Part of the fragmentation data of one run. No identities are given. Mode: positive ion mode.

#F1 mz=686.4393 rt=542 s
strong (>30%): 686.4371
medium (5-30%): 190.9055 684.4865 218.9156 117.0910 284.8830 118.0978 301.2164 175.1323 115.1097 336.0903 269.7227 665.4686 684.7896

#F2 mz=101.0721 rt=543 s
strong (>30%): 101.0720 83.7564
weak (<5%): 74.9909 89.7418

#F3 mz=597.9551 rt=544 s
strong (>30%): 173.1551 115.1122 117.0909 330.2411 540.4236 233.1746 231.1932 214.1571 289.2376 272.2031 166.1274 331.2100 173.1987 241.2040

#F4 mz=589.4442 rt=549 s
strong (>30%): 117.0915 173.1526 147.0196 115.1309 367.0388 327.7492 82.9432 190.9787 445.3941 467.8043 130.1584 582.4405 184.8933 408.7649

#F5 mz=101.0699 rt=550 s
strong (>30%): 101.0724 100.0957

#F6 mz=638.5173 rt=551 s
strong (>30%): 638.5165 272.1992 630.4406 395.3854 287.1820 396.3778 155.1730 298.2574 198.1600 113.1365
medium (5-30%): 433.8312 473.8727 89.0611 415.3863

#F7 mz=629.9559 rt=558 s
strong (>30%): 173.1538 115.1117 117.0931 233.1763 185.1355
medium (5-30%): 214.1573 175.1349 243.1747 234.1791 284.8193 184.8932 289.2355 231.1968 174.1557

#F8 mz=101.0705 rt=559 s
strong (>30%): 101.0716 100.0880

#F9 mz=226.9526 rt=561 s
strong (>30%): 158.9653 90.9776 107.9679 114.9573 161.9711 145.9561 184.9853 140.1266 126.9668
medium (5-30%): 91.9796 163.0491 202.9973 116.9490

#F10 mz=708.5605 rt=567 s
strong (>30%): 227.2001 708.5594
medium (5-30%): 283.2619 294.8771 117.0930 618.8647 234.9037 278.9048 393.1965 164.9252 275.0735 158.9665 705.4913 196.8722

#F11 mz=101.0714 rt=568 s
strong (>30%): 101.0718 101.5109 100.6834

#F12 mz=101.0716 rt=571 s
strong (>30%): 101.0712 101.0188

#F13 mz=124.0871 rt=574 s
strong (>30%): 124.0866
medium (5-30%): 81.0727

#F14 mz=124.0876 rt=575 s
strong (>30%): 124.0873
medium (5-30%): 105.9530

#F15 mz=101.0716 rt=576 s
strong (>30%): 101.0714 100.6576
medium (5-30%): 101.0269

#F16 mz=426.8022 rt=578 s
strong (>30%): 90.9781 184.8930 417.2400 277.9890 252.8570 217.1405 235.0040 402.7496
medium (5-30%): 289.9018 155.0690 206.8929 216.9576 235.1260 101.0567

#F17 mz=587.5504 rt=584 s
strong (>30%): 587.5505 584.4342 352.9024 108.0876
medium (5-30%): 107.9740 296.8569 99.1137 184.8905 352.8206 305.8708 407.3189 585.4854 138.9030 216.9285

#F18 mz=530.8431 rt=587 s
strong (>30%): 226.9553 362.9292 90.9786 132.9882 87.0483 484.7581 300.8951 347.7828 158.9648 317.9337 327.8857 403.9597 487.3702 192.9451

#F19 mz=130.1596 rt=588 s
strong (>30%): 130.1604
medium (5-30%): 98.0104 117.5192 84.2153 108.5156

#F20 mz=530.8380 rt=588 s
strong (>30%): 226.9520 158.9634 90.9749
medium (5-30%): 528.2849 364.0507 149.0292 414.7788 255.9389 184.8822 198.8630 440.7402 364.9084 528.1387 295.0885

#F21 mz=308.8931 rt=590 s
strong (>30%): 106.9415 90.9774 260.8860 242.8582 181.9504 268.2973 159.1054 122.0951 256.9196 275.1625 308.8925 240.9042 80.9474 264.9636

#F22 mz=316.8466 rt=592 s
strong (>30%): 80.9470 275.1563 184.8934 269.8695
medium (5-30%): 90.9757 238.1693 120.9885 107.9679 249.9105 315.1736

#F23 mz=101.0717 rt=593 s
strong (>30%): 101.0704
medium (5-30%): 75.4943

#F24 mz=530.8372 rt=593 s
strong (>30%): 226.9560 90.9762 158.9620 524.8185 192.9313 218.9270 191.9082 325.8192
medium (5-30%): 306.8939 378.8085 414.7873 464.8333 147.0123 86.0976

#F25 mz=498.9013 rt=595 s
strong (>30%): 226.9531 158.9632 320.8611
medium (5-30%): 295.0991 473.9815 226.9948 431.8987 90.9794 216.9252 431.9374 362.8384 175.1347 227.9512 254.1487

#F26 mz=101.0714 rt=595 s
strong (>30%): 101.0715 101.1108

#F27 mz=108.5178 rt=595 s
strong (>30%): 107.9678 108.0794 108.6112
medium (5-30%): 108.1517

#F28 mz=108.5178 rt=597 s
strong (>30%): 98.0145
medium (5-30%): 87.0038 97.0112 107.0077 90.9519 95.0109 106.0123 97.9357 89.0003 97.0288 89.9602 78.0618 105.0117
weak (<5%): 74.9425

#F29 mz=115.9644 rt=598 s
strong (>30%): 115.9677 113.9585 97.9917

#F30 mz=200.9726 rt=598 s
strong (>30%): 200.9745 159.9642 140.9607 155.9728
medium (5-30%): 114.9553 82.0800 182.1677 158.9670 153.9596 161.9756 143.9620 138.9686 141.9339 160.9841

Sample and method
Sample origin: Homo sapiens
Mass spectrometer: maXis
Study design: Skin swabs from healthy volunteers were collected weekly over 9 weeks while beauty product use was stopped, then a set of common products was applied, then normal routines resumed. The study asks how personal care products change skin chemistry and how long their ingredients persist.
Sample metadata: material: skin swab, Arm; treatment: common beauty products applied; time: week 6.5; method: C18 positive ESI, maXis Q-TOF; clinical group: healthy
Data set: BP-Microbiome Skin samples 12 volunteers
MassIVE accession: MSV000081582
